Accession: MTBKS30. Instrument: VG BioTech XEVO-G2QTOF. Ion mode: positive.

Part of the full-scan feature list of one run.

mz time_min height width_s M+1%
312.575 5.69 2.8e2 4 -
463.180 5.69 2.7e2 4 -
550.214 5.69 2.2e2 6 -
171.995 5.69 1.9e2 5 -
572.250 5.69 1.3e2 6 -
154.994 5.69 1.2e2 6 -
492.179 5.73 4.8e2 6 -
549.223 5.73 4.5e2 6 -
550.224 5.73 3.2e2 6 -
619.316 5.73 3.1e2 3 -
531.206 5.73 3.1e2 5 -
618.318 5.73 2.8e2 5 -
163.042 5.73 2.0e2 9 -
110.019 5.73 1.9e2 6 -
704.245 5.73 1.6e2 6 -
112.519 5.73 1.6e2 7 -
630.285 5.73 1.4e2 5 -
300.654 5.74 2.4e2 5 -
209.153 5.74 2.0e2 7 -
139.110 5.74 2.0e2 8 -
568.226 5.74 1.9e2 9 -
612.281 5.74 1.8e2 5 -
125.093 5.74 1.4e2 5 -
546.225 5.74 1.4e2 3 -
549.200 5.75 2.4e2 11 -
377.324 5.75 2.0e2 4 -
311.575 5.75 1.8e2 5 -
414.333 5.75 1.4e2 10 -
595.260 5.76 1.4e2 4 -
625.372 5.76 1.4e2 4 -
169.978 5.77 2.7e2 9 -
541.225 5.77 1.3e2 13 -
395.334 5.78 2.4e2 6 -
639.173 5.78 1.8e2 9 -
396.334 5.78 1.4e2 6 -
418.369 5.79 4.9e2 3 -
158.004 5.79 4.0e2 11 -
579.178 5.79 2.7e2 5 -
130.008 5.79 1.6e2 11 -
135.115 5.79 1.3e2 2 -
127.038 5.79 1.2e2 4 -
418.359 5.79 4.3e2 3 -
579.190 5.80 4.4e2 7 42
614.228 5.80 3.4e2 3 -
541.204 5.80 2.7e2 6 -
153.128 5.80 2.4e2 16 -
449.235 5.80 1.8e2 9 -
607.234 5.80 1.2e2 7 -
649.400 5.81 3.5e2 6 -
639.179 5.81 2.2e2 14 -
171.144 5.81 1.9e2 11 -
581.212 5.81 1.5e2 11 -
499.228 5.82 2.7e2 5 -
505.200 5.82 1.5e2 12 -
1021.371 5.86 4.2e2 8 -
651.210 5.86 3.2e2 7 -
591.159 5.86 1.7e2 9 61
614.284 5.86 1.5e2 13 -
648.283 5.89 4.7e2 6 -
1235.364 5.89 2.0e2 7 -
449.111 5.89 1.8e2 17 -
721.105 5.89 1.6e2 10 -
552.218 5.89 1.6e2 12 -
239.165 5.89 1.5e2 11 -
793.103 5.89 1.4e2 10 -
632.284 5.91 4.1e2 10 -
527.200 5.91 4.0e2 11 -
163.038 5.93 3.6e2 11 21
543.277 5.93 3.1e2 7 -
745.134 5.93 2.2e2 12 -
277.213 5.93 1.8e2 7 -
525.268 5.93 1.3e2 9 -
632.298 5.94 2.7e2 10 -
891.427 5.94 1.3e2 7 -
469.253 5.94 1.3e2 11 -
130.009 5.98 1.9e2 9 -
195.138 5.98 1.6e2 8 -
720.155 5.98 1.2e2 11 -
484.193 5.99 4.1e2 1 -
662.261 5.99 4.0e2 5 -
537.208 5.99 3.8e2 2 -
465.230 5.99 1.9e2 11 -
355.101 5.99 1.5e2 20 -
303.569 6.02 4.5e2 4 -
1091.315 6.02 3.5e2 3 -
543.277 6.02 2.0e2 3 -
579.197 6.02 1.2e2 4 -
550.209 6.03 3.5e2 4 -
1072.410 6.03 2.6e2 3 -
566.161 6.03 2.1e2 6 -
597.244 6.03 2.0e2 4 -
128.948 6.03 1.4e2 6 -
143.038 6.03 1.3e2 6 -
90.503 6.03 1.3e2 8 -
130.966 6.03 1.2e2 7 -
1070.392 6.05 3.9e2 5 -
573.244 6.05 3.9e2 4 -
611.261 6.05 3.5e2 4 -
158.002 6.05 3.3e2 8 -
512.194 6.05 2.9e2 4 -
523.210 6.05 2.9e2 4 -
570.232 6.05 2.3e2 5 -
304.064 6.05 1.5e2 5 -
398.342 6.06 2.5e2 3 -
549.176 6.06 2.5e2 3 -
558.238 6.06 1.9e2 5 43
523.218 6.06 1.8e2 7 -
186.953 6.07 2.0e2 10 -
193.121 6.07 1.6e2 2 -
579.224 6.07 1.6e2 5 -
169.086 6.07 1.5e2 5 -
616.306 6.08 1.4e2 5 -
628.263 6.08 1.2e2 4 -
184.987 6.09 2.5e2 4 -
610.175 6.09 2.1e2 4 -
149.930 6.09 1.7e2 7 -
503.214 6.09 1.6e2 3 -
199.988 6.09 1.5e2 5 -
169.973 6.09 1.3e2 3 -
185.156 6.09 1.3e2 4 -
574.246 6.12 2.2e2 3 -
483.233 6.13 3.1e2 3 28
147.934 6.13 1.3e2 3 -
209.150 6.13 1.3e2 4 -
497.232 6.13 2.8e2 4 -
483.200 6.13 2.5e2 3 -
513.224 6.13 1.7e2 4 -
547.194 6.13 1.4e2 3 -
539.212 6.14 3.0e2 3 -
616.296 6.14 2.2e2 2 -
622.208 6.14 4.3e2 3 -
147.930 6.14 2.0e2 6 -
625.176 6.14 1.9e2 6 -
673.254 6.15 1.3e2 2 -
156.991 6.15 1.2e2 7 -
153.127 6.15 2.7e2 4 -
135.116 6.15 1.3e2 6 -
158.002 6.16 4.4e2 4 -
453.270 6.16 2.0e2 3 -
191.162 6.16 1.7e2 2 -
148.062 6.16 1.6e2 4 -
497.224 6.16 3.6e2 5 -
553.179 6.16 2.4e2 2 -
186.956 6.16 2.1e2 5 -
182.984 6.16 1.6e2 3 -
109.101 6.16 1.3e2 3 -
184.984 6.17 3.5e2 9 -
128.951 6.17 3.0e2 4 -
628.256 6.17 1.9e2 4 -
396.319 6.17 1.8e2 2 -
560.282 6.17 1.7e2 2 -
130.053 6.17 1.3e2 4 -
163.038 6.17 3.4e2 11 -
609.155 6.17 3.0e2 5 -
453.255 6.17 2.6e2 2 -
497.211 6.17 2.5e2 4 -
532.261 6.17 2.5e2 4 -
90.506 6.17 2.0e2 5 -
635.308 6.17 2.0e2 4 -
113.017 6.17 1.6e2 7 -
533.258 6.17 1.5e2 3 -
197.157 6.17 1.5e2 3 -
532.238 6.17 1.4e2 2 -
171.138 6.17 1.4e2 2 -
171.152 6.17 1.2e2 2 -
616.295 6.18 3.4e2 2 45
143.038 6.18 1.5e2 2 -
553.186 6.18 2.8e2 3 -
498.220 6.18 1.5e2 6 -
688.282 6.18 1.3e2 4 -
636.312 6.19 1.7e2 2 -
634.307 6.19 4.3e2 4 -
143.043 6.19 1.6e2 2 -
139.989 6.20 1.8e2 4 -
628.265 6.20 1.2e2 3 -
423.287 6.20 2.4e2 3 -
441.299 6.21 4.7e2 3 31
567.172 6.21 3.0e2 4 -
574.269 6.21 1.9e2 3 -
527.183 6.21 1.8e2 1 -
689.359 6.21 2.5e2 4 -
688.261 6.21 2.2e2 4 -
195.994 6.21 1.4e2 3 -
493.185 6.22 4.0e2 4 -
671.350 6.22 2.6e2 1 -
634.289 6.22 2.4e2 4 -
527.201 6.22 1.5e2 1 -
223.168 6.22 1.2e2 3 -
169.969 6.22 1.2e2 2 -
396.327 6.22 1.7e2 4 -
609.164 6.23 3.8e2 5 -
169.977 6.23 2.8e2 12 -
689.350 6.23 2.6e2 2 -
169.125 6.23 2.5e2 6 -
449.103 6.23 2.1e2 5 -
567.151 6.23 2.0e2 2 -
541.220 6.23 3.6e2 4 -
575.268 6.23 1.5e2 4 -
559.214 6.23 1.4e2 3 -
640.181 6.23 1.4e2 5 -
